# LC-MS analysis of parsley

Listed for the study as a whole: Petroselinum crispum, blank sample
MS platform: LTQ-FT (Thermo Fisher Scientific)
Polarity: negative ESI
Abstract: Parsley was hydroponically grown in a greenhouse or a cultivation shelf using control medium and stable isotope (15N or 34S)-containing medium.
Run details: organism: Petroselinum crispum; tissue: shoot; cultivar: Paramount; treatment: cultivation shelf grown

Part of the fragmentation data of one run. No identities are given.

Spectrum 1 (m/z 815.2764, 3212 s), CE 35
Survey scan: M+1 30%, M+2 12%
507.3406 100
549.3149 64
587.3071 16
591.3983 14
343.1938 14
651.2974 14
770.4232 14
771.2856 11
563.3907 11
545.2823 9
283.0790 6
633.1849 6
631.1760 4
615.4761 4
489.3523 4
605.2297 4
797.4866 4
755.3913 3
487.0763 3
561.2054 3
796.4299 3
252.9191 2
685.3536 2
783.3549 2
779.3760 2

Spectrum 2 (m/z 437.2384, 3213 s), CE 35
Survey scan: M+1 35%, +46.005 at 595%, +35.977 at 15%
305.2590 100
229.1471 16
160.9552 12

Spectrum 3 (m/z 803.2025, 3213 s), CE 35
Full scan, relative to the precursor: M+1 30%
759.2119 100

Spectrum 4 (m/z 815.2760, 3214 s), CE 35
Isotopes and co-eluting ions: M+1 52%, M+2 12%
507.2659 100
549.2078 48
591.1633 14
343.1963 13
587.2464 12
771.3168 11
633.4141 6
615.3020 6
545.2070 6
563.3437 6
573.2834 5
531.1690 4
651.2833 4
605.2405 4
797.3615 4
770.3054 3
564.2745 3
283.2789 3
489.1965 3
631.1572 2
325.1242 2
561.3533 2
792.6280 2

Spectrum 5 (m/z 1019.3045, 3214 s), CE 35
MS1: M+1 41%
975.3672 100
491.3191 91
1004.4651 58
974.5962 53
747.4333 49
670.3255 49
1000.7852 47
727.6351 43
657.0175 42
468.4780 42
611.4993 33
795.1610 29
865.1665 28
1001.6208 27
541.1234 27
636.2614 25
989.2495 20
950.3125 20
933.1227 18
958.4762 17
931.3544 17
903.7251 16
872.6085 13
564.2887 12
341.0704 12
889.5586 12
703.0790 11
926.5326 11
959.4054 10
957.1006 9
545.2292 9

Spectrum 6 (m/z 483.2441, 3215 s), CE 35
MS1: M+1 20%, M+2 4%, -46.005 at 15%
437.2849 100
438.3245 83

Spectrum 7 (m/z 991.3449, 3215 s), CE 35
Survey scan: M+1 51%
947.4380 100
563.1597 3
623.2849 2
653.3138 2
904.9717 2

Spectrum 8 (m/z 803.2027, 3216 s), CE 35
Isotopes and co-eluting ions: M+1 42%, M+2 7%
759.2009 100
587.2819 2

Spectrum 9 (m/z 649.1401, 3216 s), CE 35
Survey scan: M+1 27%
606.1209 100
631.4362 75
473.3697 68
632.4088 34
355.1877 29
641.2739 24
605.3027 23
532.3093 22
474.4638 21
517.4348 19
313.1960 18
482.1948 15
618.7518 15
578.0350 14
479.1540 14
487.3223 12
282.7772 12
560.4079 11
406.2390 11
294.1132 10
457.0053 10
563.5552 10
587.4162 9
453.1634 8
565.4803 7
555.5634 7
397.3060 7
547.2701 7
455.3764 6
591.2421 6
594.1476 6
607.5917 6
506.3652 6
533.2825 6
599.6480 5
570.3931 5

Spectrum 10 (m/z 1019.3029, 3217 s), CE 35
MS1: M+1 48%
975.3114 100
983.9357 63
677.5900 45
1001.5913 44
491.3183 37
958.9728 34
305.9839 33
471.1915 30
623.2790 28
843.6537 23
943.5151 22
785.5187 22
723.3956 21
533.5133 19
921.5109 18
974.6570 16
968.5201 15
573.1060 15
942.3353 14
989.6422 13
825.4460 13
838.0042 13
987.7097 13
569.3743 12
789.0494 11
693.2854 11
821.7402 10
645.7267 9
564.5127 8
896.4587 7
371.3792 6

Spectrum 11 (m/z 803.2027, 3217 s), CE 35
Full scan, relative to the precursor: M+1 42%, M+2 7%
760.3138 100
759.2206 51
587.2726 5
659.2908 4
785.7014 3
605.2158 3

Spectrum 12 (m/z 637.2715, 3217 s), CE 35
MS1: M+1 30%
493.3048 100
535.3795 60
575.3860 12
619.4040 2

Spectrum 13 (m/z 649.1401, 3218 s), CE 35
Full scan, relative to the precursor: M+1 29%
631.5771 100
473.3279 74
606.2876 50
632.3480 44
605.4988 41
547.5097 40
532.3161 36
562.3743 31
563.9493 29
588.5207 29
617.3580 27
564.6958 21
517.5413 20
533.5363 19
550.4009 18
604.2845 18
571.4334 16
455.4761 16
481.1838 15
500.0970 15
460.2830 14
474.3259 13
574.1248 13
328.3485 13
483.3693 13
506.1547 12
519.4470 11
400.0753 11
464.1615 10
561.3536 10
524.4257 10
314.0538 10
305.2397 9
461.6667 9
299.1878 9
629.1328 8

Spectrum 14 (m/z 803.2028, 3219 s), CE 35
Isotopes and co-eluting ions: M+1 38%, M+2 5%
761.3170 100
760.2521 55
759.5811 6
587.5110 3
787.0347 2
773.3788 2
741.4044 2
563.2568 2

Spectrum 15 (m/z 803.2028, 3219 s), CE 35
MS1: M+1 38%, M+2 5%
760.3401 100
759.2675 46
605.1487 4
587.3266 4
659.3990 3
785.2610 3
701.5944 3
771.3124 2

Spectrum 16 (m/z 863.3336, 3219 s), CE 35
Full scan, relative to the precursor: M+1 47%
545.2214 100
845.3865 49
563.3406 48
269.1548 37
803.4228 31
593.4073 12
317.2991 8
827.3142 4
819.5078 4
257.0663 2

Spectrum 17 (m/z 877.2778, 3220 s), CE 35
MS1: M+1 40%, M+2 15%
833.3566 100
832.6314 24
545.1252 3
855.3270 2
668.2742 2
606.3983 2

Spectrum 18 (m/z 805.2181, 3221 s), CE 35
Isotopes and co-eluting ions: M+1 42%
761.3480 100
760.2332 74

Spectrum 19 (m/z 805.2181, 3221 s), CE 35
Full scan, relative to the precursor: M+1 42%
761.2702 100
762.2503 36
587.4409 4
787.3214 3
788.2310 3
703.6267 2
759.3563 2

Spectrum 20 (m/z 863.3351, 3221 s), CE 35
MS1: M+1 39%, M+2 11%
545.2061 100
563.3005 53
845.5024 52
269.0469 41
803.3359 39
593.3456 22
317.3162 6
257.3069 4
819.3237 4
431.3290 3
844.8990 3
818.5884 2

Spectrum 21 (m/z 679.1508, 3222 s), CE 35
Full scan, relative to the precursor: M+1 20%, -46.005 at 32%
635.3835 100
646.4371 23
634.6707 20
618.2602 19
661.4241 19
510.2114 18
660.3454 12
502.3409 11
283.2522 9
492.3418 8
503.4676 7
482.1633 6
448.4876 6
607.3550 5
413.4204 5
619.3871 4
466.6682 4
657.5206 4
602.5468 4
342.9424 4
585.4885 4
573.9789 3
603.2888 3
670.5129 3
447.2128 3
647.1749 3
557.6358 3
535.2245 3
438.3887 2
327.2524 2
649.5072 2
407.3647 2
586.2862 2
609.6270 2
591.3006 2
533.3489 2

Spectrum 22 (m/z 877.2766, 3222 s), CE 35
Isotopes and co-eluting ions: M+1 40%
833.4051 100
832.3594 13
791.1819 3

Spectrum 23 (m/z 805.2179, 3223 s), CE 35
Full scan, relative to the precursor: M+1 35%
761.2806 100
762.2204 8

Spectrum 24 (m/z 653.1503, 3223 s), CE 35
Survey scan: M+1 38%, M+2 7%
353.1467 100
299.1814 47
285.0986 15
461.2861 7
339.1649 7
447.1168 6
209.0568 5
191.0856 4
284.1624 4
271.0239 3
251.0242 2

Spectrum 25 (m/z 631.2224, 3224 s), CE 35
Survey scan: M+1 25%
409.2760 100
469.1898 98
613.4407 76
221.0839 54
612.7707 28
569.3753 19
587.5270 18
609.3748 16
427.1523 15
506.1843 14
251.0350 13
381.2645 9
571.2526 8
585.4478 8
349.2554 7
496.1969 7
213.0981 7
487.2422 6
563.0417 5
465.3046 5
351.3500 4
391.1555 4
586.3800 4
325.0697 4
595.7670 4
367.0872 4
529.2154 4
433.4049 3
507.2374 3
509.3156 3
287.1622 3
559.5446 3
289.1439 3
527.7042 3
455.3201 3
501.0994 3

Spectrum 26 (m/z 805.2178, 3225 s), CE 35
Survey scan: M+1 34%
762.2723 100
763.4254 42
788.6924 6
529.2997 5
761.2016 4
519.2563 3
716.7729 3
789.4427 3
776.5128 3
774.4492 2
603.3110 2
721.3294 2
787.7458 2

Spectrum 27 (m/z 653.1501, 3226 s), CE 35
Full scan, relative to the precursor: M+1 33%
353.1729 100
299.0734 46
285.1840 18
284.1795 7
461.2538 6
191.1241 6
208.9905 5
339.2635 5
447.1770 4
271.2132 2
609.4392 2
255.1857 2

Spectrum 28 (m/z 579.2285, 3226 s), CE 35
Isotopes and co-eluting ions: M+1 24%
535.3253 100
561.4625 88
549.3419 65
447.4390 58
284.2014 23
519.3436 22
543.1954 22
417.1871 22
399.2847 20
265.2042 18
397.3077 18
462.3063 17
560.5510 17
373.1876 16
413.3115 16
435.4783 15
558.0694 15
505.5545 14
545.9768 14
348.3001 14
322.9279 14
285.2239 13
453.3723 13
445.4102 13
533.3224 12
491.4716 11
403.4633 11
481.1812 11
483.3600 11
225.1147 10
370.9441 9
203.1272 9
272.2021 8
289.3494 8
547.0555 7
367.2776 5

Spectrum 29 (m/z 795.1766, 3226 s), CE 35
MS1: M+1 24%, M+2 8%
751.1707 100
777.5869 7
693.5102 5
651.3491 4
763.3690 3
751.9000 3
762.2576 3
619.3508 2

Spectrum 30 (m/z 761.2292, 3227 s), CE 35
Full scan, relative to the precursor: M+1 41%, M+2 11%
587.2943 100
605.2650 39
269.1481 6

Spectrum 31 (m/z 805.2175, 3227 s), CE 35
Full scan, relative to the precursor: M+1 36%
762.2495 100
763.3972 55
788.3248 10
631.4445 6
759.4309 6
789.4516 5
721.1710 5
685.5834 4
315.0955 4
734.7139 4
529.1913 4
745.4482 3
687.8013 3
519.2982 3
603.5502 3
744.5565 2
389.2080 2
774.2380 2

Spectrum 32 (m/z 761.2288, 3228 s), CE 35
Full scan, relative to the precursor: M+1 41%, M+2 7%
587.2720 100
605.2372 36
269.0825 5

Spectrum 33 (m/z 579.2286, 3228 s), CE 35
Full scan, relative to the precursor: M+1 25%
535.3593 100
561.7620 61
517.2104 53
435.2380 53
447.2213 45
534.3703 44
560.7454 34
518.4596 34
497.8640 33
406.2184 30
297.2198 28
173.0534 25
417.3703 19
217.2186 18
453.4361 18
399.3187 17
357.6963 17
477.3681 17
537.6821 17
415.2396 16
327.1030 14
445.1417 13
448.0916 13
493.4702 12
342.0984 12
532.0777 12
308.1583 11
331.1026 10
377.2926 10
564.6810 10
403.2890 9
519.3857 8
286.0541 8
394.4549 8
503.0496 7
227.0592 6

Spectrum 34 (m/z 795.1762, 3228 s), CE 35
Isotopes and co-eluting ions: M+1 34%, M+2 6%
751.1713 100
777.4059 15
651.2309 10
693.4366 10
517.4800 7
619.4623 5
618.7718 4
776.5341 4
633.3804 4
763.3157 3
650.2404 3
652.0177 3
673.3894 3
692.3923 2
723.1838 2
583.7342 2
748.0584 2
475.3295 2

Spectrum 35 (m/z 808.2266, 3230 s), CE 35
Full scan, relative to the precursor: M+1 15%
764.3411 100
763.4062 71
790.3295 35
789.3938 21
603.3232 19
519.2516 15
687.7142 9
633.0538 8
720.1461 8
307.2586 8
631.5687 8
759.3207 7
300.2411 7
728.2229 6
627.3567 5
560.9019 5
547.3478 5
373.2017 5
761.8218 5
432.1323 4
677.3235 4
786.1811 4
583.4182 4
735.4940 4
760.4916 4
501.3981 4
777.6371 3
653.9113 3
431.1126 3
775.5363 3
598.9191 3
257.1490 3
590.3473 3
579.6182 3
529.4752 2
409.0212 2

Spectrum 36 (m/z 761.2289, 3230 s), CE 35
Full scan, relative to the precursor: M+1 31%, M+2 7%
587.2729 100
588.2661 58
605.2626 35
606.2558 23
269.0894 8

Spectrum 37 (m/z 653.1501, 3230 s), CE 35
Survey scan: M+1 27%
353.1702 100
354.2125 67
299.1152 51
300.0748 29
285.1297 15
286.1748 11
462.3184 8
191.0842 7
209.0561 7
448.2328 6
461.2385 6
339.2117 6
284.0072 5
477.3431 3
340.1938 3
272.0153 3
271.0331 2
192.1057 2

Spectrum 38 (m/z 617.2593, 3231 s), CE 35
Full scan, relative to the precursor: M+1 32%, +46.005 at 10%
599.2932 100
557.2883 16
269.1377 6
581.2723 3
555.3703 3

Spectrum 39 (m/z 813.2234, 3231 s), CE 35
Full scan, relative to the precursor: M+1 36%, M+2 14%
769.3710 100
563.2897 46
768.6757 15
545.3560 15
795.0936 6
775.4761 4
711.5988 3
752.4443 2
306.0549 2
538.2008 2
637.5667 2
753.3550 2

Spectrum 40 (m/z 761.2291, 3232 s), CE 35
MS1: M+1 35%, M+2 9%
587.2722 100
588.2514 64
605.2835 41
606.2680 25
269.0998 9
270.1463 2
